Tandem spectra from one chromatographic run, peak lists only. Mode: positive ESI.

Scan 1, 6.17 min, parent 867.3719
#1 282.9082 (3)
#2 339.1556 (3)
#3 339.2874 (3)
#4 357.2104 (3)
#5 389.0188 (3)
#6 437.1930 (3)
#7 438.1995 (4)
#8 453.1674 (100)
#9 453.2277 (7)
#10 454.1713 (33)
#11 455.1666 (12)
#12 463.0653 (3)
#13 470.8573 (3)
#14 572.6866 (3)
#15 589.1242 (3)
#16 651.0439 (3)
#17 714.9033 (3)
#18 773.4075 (3)

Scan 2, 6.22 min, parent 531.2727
#1 82.9107 (18)
#2 93.0409 (14)
#3 103.0436 (15)
#4 105.0712 (12)
#5 118.0888 (39)
#6 118.8729 (14)
#7 119.0898 (100)
#8 120.0938 (36)
#9 134.0734 (13)
#10 153.0347 (13)
#11 177.1013 (12)
#12 263.1248 (14)
#13 264.1383 (13)
#14 277.0435 (12)
#15 283.1313 (12)
#16 317.9636 (14)
#17 366.7584 (13)
#18 437.1873 (20)

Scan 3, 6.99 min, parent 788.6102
#1 81.0740 (16)
#2 147.8199 (14)
#3 184.0737 (100)
#4 185.0781 (16)
#5 204.0928 (17)
#6 265.2503 (12)
#7 341.3097 (12)
#8 365.1073 (13)
#9 385.2229 (14)
#10 407.0801 (12)
#11 418.8022 (12)
#12 424.9879 (13)
#13 495.1027 (13)
#14 503.0962 (13)
#15 605.5486 (68)
#16 606.5456 (26)
#17 612.0501 (13)
#18 621.8607 (13)

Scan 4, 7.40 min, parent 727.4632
#1 164.1248 (14)
#2 249.9739 (13)
#3 277.2095 (15)
#4 282.8410 (15)
#5 285.1390 (14)
#6 291.2290 (16)
#7 294.8367 (15)
#8 307.2941 (15)
#9 307.8728 (13)
#10 316.7851 (18)
#11 339.2827 (44)
#12 368.3369 (14)
#13 392.2950 (14)
#14 404.2313 (14)
#15 445.2312 (15)
#16 611.3693 (17)
#17 659.4031 (13)
#18 727.4581 (100)

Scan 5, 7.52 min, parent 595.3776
#1 148.8444 (25)
#2 214.9660 (28)
#3 254.0000 (25)
#4 285.1085 (22)
#5 293.1731 (20)
#6 299.1906 (22)
#7 301.1356 (28)
#8 315.2299 (20)
#9 317.1185 (26)
#10 319.2232 (59)
#11 320.1512 (21)
#12 320.2579 (19)
#13 329.2057 (20)
#14 349.1443 (19)
#15 409.2662 (24)
#16 455.1633 (22)
#17 501.7478 (22)
#18 595.3760 (100)

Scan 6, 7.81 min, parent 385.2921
#1 79.0581 (8)
#2 81.0767 (12)
#3 95.0945 (12)
#4 107.0938 (9)
#5 118.9878 (11)
#6 127.1186 (10)
#7 143.9787 (10)
#8 158.0721 (11)
#9 164.9297 (9)
#10 167.1456 (8)
#11 193.1961 (11)
#12 280.2255 (8)
#13 291.2665 (9)
#14 324.3231 (27)
#15 325.3294 (9)
#16 327.0781 (8)
#17 339.2130 (11)
#18 385.2920 (100)

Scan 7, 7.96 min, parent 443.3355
#1 80.9572 (11)
#2 97.1112 (20)
#3 145.0284 (13)
#4 151.1479 (13)
#5 162.1145 (12)
#6 191.9447 (13)
#7 204.0233 (13)
#8 209.1401 (13)
#9 227.0700 (12)
#10 286.9316 (16)
#11 287.9629 (12)
#12 301.1513 (11)
#13 311.2977 (16)
#14 314.1803 (12)
#15 324.3237 (12)
#16 389.1801 (11)
#17 441.3652 (12)
#18 443.3368 (100)

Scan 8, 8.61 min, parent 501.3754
#1 128.0754 (10)
#2 137.0616 (10)
#3 142.9554 (9)
#4 145.1215 (9)
#5 151.0816 (12)
#6 151.1158 (11)
#7 174.9972 (10)
#8 185.8875 (9)
#9 194.0929 (10)
#10 213.1313 (10)
#11 242.8909 (11)
#12 276.0658 (9)
#13 289.1813 (10)
#14 298.1330 (10)
#15 325.1577 (10)
#16 359.2079 (10)
#17 431.2087 (11)
#18 501.3757 (100)

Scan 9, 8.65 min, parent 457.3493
#1 85.0713 (8)
#2 164.9326 (5)
#3 166.0456 (5)
#4 184.9781 (6)
#5 192.0684 (7)
#6 206.2522 (4)
#7 221.2131 (5)
#8 226.9829 (4)
#9 237.1109 (5)
#10 242.1357 (4)
#11 260.0363 (4)
#12 293.0956 (5)
#13 295.2093 (5)
#14 307.7616 (5)
#15 343.2182 (5)
#16 374.1745 (4)
#17 445.1857 (5)
#18 457.3487 (100)

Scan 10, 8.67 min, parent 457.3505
#1 111.0444 (6)
#2 121.0328 (8)
#3 144.1151 (5)
#4 164.9229 (5)
#5 232.1327 (7)
#6 258.1100 (7)
#7 261.0661 (5)
#8 262.2332 (6)
#9 285.2835 (6)
#10 315.2023 (6)
#11 317.2029 (5)
#12 320.2442 (6)
#13 337.2363 (5)
#14 343.2224 (7)
#15 422.3346 (5)
#16 455.3185 (11)
#17 455.3477 (7)
#18 457.3495 (100)

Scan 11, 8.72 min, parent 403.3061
#1 85.1059 (11)
#2 132.0374 (9)
#3 134.0689 (10)
#4 136.8566 (10)
#5 145.1044 (11)
#6 171.1033 (13)
#7 171.1408 (100)
#8 176.0634 (11)
#9 185.1317 (11)
#10 199.1176 (11)
#11 268.9088 (12)
#12 283.2552 (11)
#13 285.1822 (10)
#14 300.1057 (9)
#15 300.2159 (9)
#16 321.1512 (12)
#17 359.2448 (10)
#18 403.3107 (16)

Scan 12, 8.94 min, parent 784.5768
#1 125.0079 (5)
#2 130.1006 (5)
#3 184.0761 (100)
#4 278.1525 (5)
#5 296.8631 (5)
#6 307.2163 (5)
#7 311.1484 (5)
#8 345.1324 (4)
#9 353.1663 (5)
#10 373.2272 (5)
#11 386.7501 (5)
#12 391.3131 (5)
#13 400.8318 (5)
#14 415.2910 (5)
#15 421.2141 (5)
#16 455.2384 (4)
#17 544.3766 (5)
#18 784.5697 (11)

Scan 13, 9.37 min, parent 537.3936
#1 121.0683 (9)
#2 142.9599 (8)
#3 149.0622 (10)
#4 201.0916 (8)
#5 213.0775 (13)
#6 236.1253 (11)
#7 243.0330 (8)
#8 249.1102 (8)
#9 253.1093 (11)
#10 281.1475 (9)
#11 281.9221 (9)
#12 305.1788 (8)
#13 334.1654 (9)
#14 421.2601 (9)
#15 428.4055 (8)
#16 475.0625 (8)
#17 535.3293 (13)
#18 537.3954 (100)

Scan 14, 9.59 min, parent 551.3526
#1 107.0525 (14)
#2 139.0768 (35)
#3 140.0823 (18)
#4 157.1062 (17)
#5 167.0720 (21)
#6 183.0642 (24)
#7 185.0820 (30)
#8 187.0864 (14)
#9 190.1220 (13)
#10 226.2336 (19)
#11 299.3479 (14)
#12 439.2234 (24)
#13 440.2372 (22)
#14 489.3261 (16)
#15 491.3305 (56)
#16 492.3303 (19)
#17 549.3302 (50)
#18 551.3517 (100)

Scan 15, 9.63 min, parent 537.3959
#1 109.1051 (2)
#2 150.0939 (2)
#3 162.9100 (1)
#4 184.0817 (1)
#5 282.2843 (3)
#6 324.9502 (2)
#7 353.6877 (2)
#8 367.1483 (2)
#9 369.2060 (3)
#10 370.2099 (2)
#11 371.1891 (2)
#12 395.2936 (2)
#13 419.4558 (2)
#14 490.3637 (2)
#15 493.3574 (2)
#16 535.3310 (1)
#17 535.3420 (4)
#18 537.3958 (100)

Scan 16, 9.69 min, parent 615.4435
#1 124.0869 (11)
#2 133.0926 (13)
#3 200.1625 (12)
#4 208.1029 (12)
#5 255.1704 (11)
#6 265.8051 (12)
#7 275.0754 (13)
#8 294.2122 (10)
#9 307.1580 (11)
#10 335.1436 (12)
#11 351.1269 (13)
#12 455.1549 (12)
#13 497.4159 (13)
#14 505.4102 (12)
#15 507.2978 (11)
#16 513.1483 (14)
#17 570.7319 (10)
#18 615.4400 (100)

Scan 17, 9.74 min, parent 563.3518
#1 123.1385 (11)
#2 151.0803 (12)
#3 152.0844 (15)
#4 179.0728 (21)
#5 197.0853 (12)
#6 236.1260 (14)
#7 237.1374 (10)
#8 311.2117 (10)
#9 311.2978 (14)
#10 336.1389 (12)
#11 448.2670 (42)
#12 449.2612 (21)
#13 451.2297 (13)
#14 451.3136 (10)
#15 503.3343 (12)
#16 560.3879 (72)
#17 561.3967 (100)
#18 563.3497 (28)

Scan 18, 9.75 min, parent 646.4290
#1 132.1075 (11)
#2 132.1266 (11)
#3 234.1490 (12)
#4 262.1479 (15)
#5 278.1364 (13)
#6 280.1523 (21)
#7 306.1902 (9)
#8 309.1388 (12)
#9 472.2698 (10)
#10 474.2753 (15)
#11 534.3102 (20)
#12 535.2986 (13)
#13 536.5684 (8)
#14 584.4269 (13)
#15 586.4063 (25)
#16 587.4179 (10)
#17 644.4113 (21)
#18 646.4297 (100)

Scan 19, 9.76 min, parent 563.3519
#1 153.0925 (21)
#2 197.0927 (14)
#3 225.0877 (15)
#4 236.1304 (21)
#5 237.1349 (21)
#6 257.0951 (13)
#7 259.2958 (14)
#8 336.1369 (22)
#9 391.2080 (14)
#10 448.2701 (56)
#11 449.2686 (21)
#12 499.3908 (14)
#13 503.3363 (20)
#14 509.1082 (13)
#15 560.3918 (100)
#16 560.5179 (13)
#17 561.3907 (43)
#18 563.3544 (64)

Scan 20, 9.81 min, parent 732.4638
#1 122.1062 (23)
#2 184.0743 (42)
#3 192.0924 (14)
#4 243.1503 (13)
#5 306.1683 (13)
#6 307.3118 (24)
#7 339.2864 (77)
#8 340.2921 (23)
#9 341.2991 (13)
#10 363.2163 (13)
#11 392.2877 (13)
#12 407.3293 (14)
#13 447.3548 (13)
#14 537.3890 (24)
#15 590.5568 (20)
#16 672.4330 (17)
#17 730.4544 (15)
#18 732.4618 (100)

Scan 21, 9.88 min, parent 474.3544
#1 81.0748 (10)
#2 139.0814 (9)
#3 153.0543 (9)
#4 155.0759 (11)
#5 171.0693 (8)
#6 250.1063 (9)
#7 251.0649 (9)
#8 251.1078 (8)
#9 253.7176 (8)
#10 282.0684 (9)
#11 308.1021 (10)
#12 362.2305 (21)
#13 389.3936 (10)
#14 449.2909 (9)
#15 471.3177 (19)
#16 471.3800 (13)
#17 471.4334 (10)
#18 474.3539 (100)

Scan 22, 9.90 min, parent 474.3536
#1 125.0650 (8)
#2 130.0893 (10)
#3 151.0786 (8)
#4 155.0739 (10)
#5 189.0902 (8)
#6 197.0777 (8)
#7 198.0920 (7)
#8 245.0073 (8)
#9 250.1106 (11)
#10 271.1622 (8)
#11 307.1154 (8)
#12 362.2260 (27)
#13 363.2383 (18)
#14 394.3713 (8)
#15 429.3691 (10)
#16 471.3600 (8)
#17 471.4117 (8)
#18 474.3532 (100)

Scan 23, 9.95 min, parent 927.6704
#1 178.9472 (6)
#2 279.2413 (5)
#3 345.2325 (5)
#4 413.2640 (10)
#5 522.9744 (6)
#6 528.7590 (6)
#7 532.8258 (5)
#8 537.3947 (100)
#9 538.3960 (39)
#10 538.4556 (8)
#11 538.4923 (10)
#12 539.3106 (6)
#13 539.4072 (11)
#14 540.3914 (7)
#15 541.1587 (5)
#16 541.2651 (5)
#17 651.3994 (5)
#18 651.4573 (6)

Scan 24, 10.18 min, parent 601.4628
#1 140.0750 (9)
#2 190.1169 (7)
#3 195.1212 (7)
#4 253.1073 (7)
#5 261.0719 (12)
#6 345.9313 (7)
#7 347.2932 (8)
#8 369.2334 (7)
#9 371.1610 (7)
#10 376.1986 (7)
#11 415.3405 (7)
#12 421.2515 (10)
#13 425.3169 (7)
#14 431.2242 (9)
#15 541.5015 (8)
#16 566.2431 (7)
#17 574.4368 (7)
#18 601.4629 (100)

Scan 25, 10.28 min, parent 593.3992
#1 149.0644 (15)
#2 165.0564 (15)
#3 194.0592 (9)
#4 195.0636 (15)
#5 201.0690 (9)
#6 213.0764 (43)
#7 217.1075 (9)
#8 225.0726 (10)
#9 229.0738 (20)
#10 282.3186 (11)
#11 310.1303 (9)
#12 421.2495 (18)
#13 479.2578 (16)
#14 481.2694 (34)
#15 534.3830 (11)
#16 590.4821 (9)
#17 591.3834 (46)
#18 593.3985 (100)

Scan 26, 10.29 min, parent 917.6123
#1 415.1724 (48)
#2 416.1803 (30)
#3 417.1761 (16)
#4 420.1958 (16)
#5 471.2353 (91)
#6 527.2936 (100)
#7 528.3002 (38)
#8 529.3087 (19)
#9 581.2351 (35)
#10 582.2327 (21)
#11 583.3648 (18)
#12 637.2963 (46)
#13 676.3557 (20)
#14 693.3555 (37)
#15 731.4078 (32)
#16 749.4294 (27)
#17 750.4209 (16)
#18 787.4602 (17)

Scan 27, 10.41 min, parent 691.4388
#1 87.0514 (9)
#2 190.9083 (8)
#3 251.0935 (18)
#4 269.0971 (17)
#5 308.1483 (17)
#6 326.1647 (9)
#7 516.3323 (19)
#8 576.3696 (10)
#9 612.4940 (8)
#10 628.4509 (15)
#11 629.4549 (9)
#12 632.4478 (14)
#13 688.4732 (100)
#14 688.5642 (15)
#15 689.3608 (8)
#16 689.4780 (30)
#17 689.5841 (13)
#18 691.4404 (42)

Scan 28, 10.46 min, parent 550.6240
#1 111.1214 (15)
#2 124.0932 (15)
#3 130.0893 (14)
#4 148.9871 (17)
#5 175.1095 (14)
#6 207.1084 (15)
#7 213.0404 (19)
#8 296.2562 (17)
#9 297.2605 (14)
#10 298.3617 (14)
#11 331.9009 (16)
#12 345.2802 (17)
#13 371.1756 (14)
#14 377.3129 (17)
#15 385.1715 (14)
#16 386.2421 (16)
#17 548.7963 (16)
#18 550.6228 (100)

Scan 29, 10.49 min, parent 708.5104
#1 270.1560 (12)
#2 355.0981 (10)
#3 387.2132 (9)
#4 495.2634 (59)
#5 496.2682 (36)
#6 497.2776 (12)
#7 551.3308 (69)
#8 552.3298 (31)
#9 553.3306 (12)
#10 607.3933 (100)
#11 608.3920 (58)
#12 609.3990 (17)
#13 663.4523 (65)
#14 664.4583 (50)
#15 705.1408 (9)
#16 706.4850 (9)
#17 706.5854 (11)
#18 708.5084 (12)

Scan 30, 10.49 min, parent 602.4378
#1 158.9653 (8)
#2 207.0763 (8)
#3 223.1003 (9)
#4 225.0763 (10)
#5 256.2006 (7)
#6 264.1261 (8)
#7 267.1033 (7)
#8 280.2695 (9)
#9 314.2254 (8)
#10 363.2503 (9)
#11 449.3515 (8)
#12 463.3259 (7)
#13 488.2990 (14)
#14 489.3057 (10)
#15 490.3153 (39)
#16 491.3247 (11)
#17 600.4178 (43)
#18 602.4377 (100)

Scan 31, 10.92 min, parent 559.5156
#1 107.9708 (22)
#2 108.9638 (11)
#3 124.0862 (11)
#4 140.9046 (10)
#5 161.0832 (9)
#6 175.0787 (10)
#7 205.1259 (11)
#8 295.1509 (10)
#9 304.9015 (9)
#10 347.1309 (10)
#11 359.1475 (11)
#12 409.2587 (10)
#13 426.4623 (10)
#14 472.0049 (11)
#15 515.3237 (9)
#16 515.4345 (10)
#17 557.4419 (25)
#18 559.5123 (100)

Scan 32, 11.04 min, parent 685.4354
#1 87.0475 (10)
#2 107.9731 (9)
#3 117.0959 (9)
#4 148.9897 (10)
#5 167.1404 (9)
#6 179.1280 (11)
#7 229.1433 (14)
#8 236.1132 (12)
#9 259.1480 (11)
#10 277.0235 (9)
#11 319.2230 (10)
#12 353.1219 (9)
#13 354.2247 (9)
#14 417.2341 (9)
#15 449.3584 (11)
#16 533.3330 (10)
#17 683.4260 (14)
#18 685.4347 (100)

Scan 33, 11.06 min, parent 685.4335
#1 87.0496 (13)
#2 107.9720 (21)
#3 145.0876 (15)
#4 148.0015 (13)
#5 165.9273 (15)
#6 177.1808 (14)
#7 184.0649 (25)
#8 208.1171 (15)
#9 246.1322 (13)
#10 251.0810 (13)
#11 337.0822 (14)
#12 355.1797 (14)
#13 387.2749 (14)
#14 405.3304 (17)
#15 505.3204 (14)
#16 683.4288 (15)
#17 683.6230 (16)
#18 685.4364 (100)

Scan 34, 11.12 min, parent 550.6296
#1 107.9724 (9)
#2 146.9159 (13)
#3 153.1043 (10)
#4 215.0542 (9)
#5 245.9336 (9)
#6 289.1412 (11)
#7 313.1809 (27)
#8 343.2353 (9)
#9 404.0964 (9)
#10 410.2614 (9)
#11 414.3017 (11)
#12 419.4032 (9)
#13 435.9943 (9)
#14 474.3495 (11)
#15 481.2625 (12)
#16 504.8578 (9)
#17 547.4519 (12)
#18 550.6277 (100)

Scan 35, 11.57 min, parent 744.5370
#1 161.0853 (16)
#2 232.9141 (13)
#3 251.0463 (13)
#4 267.0604 (13)
#5 305.1820 (22)
#6 306.1530 (19)
#7 308.1450 (13)
#8 417.2181 (14)
#9 473.2700 (15)
#10 541.0573 (15)
#11 572.5753 (15)
#12 581.2889 (13)
#13 684.5122 (22)
#14 685.5265 (19)
#15 686.5558 (13)
#16 742.5292 (25)
#17 742.7028 (14)
#18 744.5383 (100)

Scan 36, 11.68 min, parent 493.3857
#1 80.9552 (9)
#2 103.0842 (11)
#3 149.1309 (10)
#4 172.0175 (9)
#5 179.0674 (9)
#6 218.9188 (12)
#7 257.3185 (10)
#8 269.1356 (13)
#9 271.1403 (9)
#10 327.1428 (9)
#11 354.8097 (10)
#12 381.2623 (39)
#13 382.2635 (12)
#14 383.2664 (10)
#15 421.3312 (10)
#16 426.8852 (14)
#17 491.2987 (16)
#18 493.3849 (100)

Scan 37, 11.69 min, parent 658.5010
#1 89.0660 (13)
#2 109.0717 (12)
#3 124.0915 (11)
#4 143.0123 (14)
#5 150.1059 (12)
#6 158.0226 (11)
#7 162.9987 (17)
#8 209.0792 (12)
#9 225.0745 (17)
#10 273.1374 (12)
#11 276.1252 (11)
#12 328.2079 (11)
#13 399.3266 (12)
#14 524.3407 (12)
#15 546.3763 (20)
#16 655.5093 (12)
#17 656.4896 (83)
#18 658.5025 (100)

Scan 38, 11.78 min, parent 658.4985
#1 87.0494 (5)
#2 110.0700 (5)
#3 162.9981 (5)
#4 165.1087 (6)
#5 207.0656 (8)
#6 211.0982 (5)
#7 225.0780 (14)
#8 228.0522 (5)
#9 235.2403 (5)
#10 251.0901 (5)
#11 416.2498 (8)
#12 431.2730 (5)
#13 544.3517 (5)
#14 546.3762 (17)
#15 546.4475 (7)
#16 547.3784 (15)
#17 548.3742 (8)
#18 658.4975 (100)

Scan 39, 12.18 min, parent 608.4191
#1 87.0458 (10)
#2 109.1025 (9)
#3 123.9428 (10)
#4 132.9869 (9)
#5 187.0431 (11)
#6 239.2821 (12)
#7 252.1371 (12)
#8 254.2772 (12)
#9 269.3162 (11)
#10 283.2516 (9)
#11 286.9739 (9)
#12 383.1663 (10)
#13 454.4886 (10)
#14 487.3276 (10)
#15 520.5967 (14)
#16 583.9948 (11)
#17 605.8264 (10)
#18 608.4178 (100)

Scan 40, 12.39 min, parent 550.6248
#1 124.0955 (13)
#2 133.0855 (12)
#3 134.0273 (13)
#4 140.0678 (13)
#5 147.0020 (12)
#6 148.1078 (13)
#7 158.9630 (11)
#8 162.0656 (16)
#9 173.1373 (13)
#10 189.1669 (13)
#11 190.9041 (12)
#12 217.0766 (12)
#13 298.3401 (12)
#14 313.2737 (13)
#15 320.2076 (12)
#16 358.1731 (13)
#17 378.2831 (14)
#18 550.6267 (100)

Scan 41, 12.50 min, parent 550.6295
#1 162.0159 (10)
#2 176.0642 (12)
#3 177.0679 (12)
#4 181.1674 (12)
#5 188.0105 (10)
#6 193.0160 (10)
#7 251.1263 (13)
#8 317.1435 (11)
#9 319.0118 (11)
#10 320.8749 (14)
#11 334.9740 (11)
#12 347.1911 (12)
#13 389.1842 (12)
#14 472.2308 (11)
#15 487.2119 (13)
#16 506.5166 (10)
#17 534.2936 (13)
#18 550.6291 (100)

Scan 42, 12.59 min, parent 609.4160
#1 80.9570 (16)
#2 87.0461 (15)
#3 177.0119 (26)
#4 223.0943 (14)
#5 254.2856 (17)
#6 268.2937 (15)
#7 280.2562 (16)
#8 282.3164 (52)
#9 283.3185 (17)
#10 284.9109 (15)
#11 306.9529 (16)
#12 327.0817 (15)
#13 350.8137 (20)
#14 417.2167 (18)
#15 441.2307 (15)
#16 567.5317 (17)
#17 607.2921 (19)
#18 609.4128 (100)

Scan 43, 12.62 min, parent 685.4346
#1 124.0914 (16)
#2 147.0626 (15)
#3 167.1845 (18)
#4 177.1334 (19)
#5 195.1353 (16)
#6 203.1123 (17)
#7 225.0456 (25)
#8 320.1799 (15)
#9 346.8492 (17)
#10 356.0611 (15)
#11 359.0381 (15)
#12 363.1440 (15)
#13 391.2522 (15)
#14 397.1881 (17)
#15 418.9910 (24)
#16 429.0842 (17)
#17 551.1291 (15)
#18 685.4362 (100)

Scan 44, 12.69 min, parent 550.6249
#1 90.9761 (13)
#2 108.9696 (11)
#3 127.1476 (12)
#4 137.0587 (13)
#5 163.0039 (15)
#6 184.8934 (12)
#7 275.2726 (14)
#8 282.2854 (14)
#9 298.3444 (15)
#10 299.9572 (13)
#11 311.1662 (15)
#12 312.1733 (13)
#13 319.2336 (13)
#14 381.2238 (13)
#15 385.1945 (12)
#16 488.0209 (12)
#17 502.4104 (14)
#18 550.6291 (100)

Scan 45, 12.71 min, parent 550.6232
#1 90.9816 (13)
#2 133.0921 (13)
#3 137.0632 (15)
#4 226.9605 (14)
#5 227.2062 (13)
#6 235.0876 (15)
#7 247.0523 (14)
#8 277.1089 (14)
#9 298.3394 (22)
#10 323.1411 (16)
#11 365.1376 (15)
#12 457.2378 (16)
#13 459.8428 (14)
#14 485.5203 (15)
#15 486.2564 (13)
#16 505.3287 (15)
#17 534.5468 (13)
#18 550.6270 (100)

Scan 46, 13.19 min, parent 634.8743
#1 90.9830 (8)
#2 115.9590 (12)
#3 121.9836 (9)
#4 158.9676 (29)
#5 173.1612 (8)
#6 191.9001 (8)
#7 209.8156 (8)
#8 226.9517 (100)
#9 227.9569 (11)
#10 240.9706 (7)
#11 273.1733 (7)
#12 283.2723 (8)
#13 294.9336 (8)
#14 320.8632 (15)
#15 322.8934 (8)
#16 371.1884 (9)
#17 417.1272 (9)
#18 562.6641 (8)

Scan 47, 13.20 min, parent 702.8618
#1 122.0363 (9)
#2 140.0822 (11)
#3 158.9679 (18)
#4 218.9275 (9)
#5 224.8344 (9)
#6 226.9535 (100)
#7 227.9529 (15)
#8 294.9373 (15)
#9 313.2687 (13)
#10 339.2899 (8)
#11 362.7993 (8)
#12 362.9267 (36)
#13 403.1888 (8)
#14 415.2682 (10)
#15 442.9063 (9)
#16 481.0215 (8)
#17 491.0570 (9)
#18 621.1793 (10)

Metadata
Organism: Mus musculus
Instrument: maXis
Sample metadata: a blank or control run
This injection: extract: methanol-water (7:3); material: duodenum tissue; method: C18 reverse phase, ESI positive, maXis impact HD
Project: GF vs. SPF Mouse Duodenum
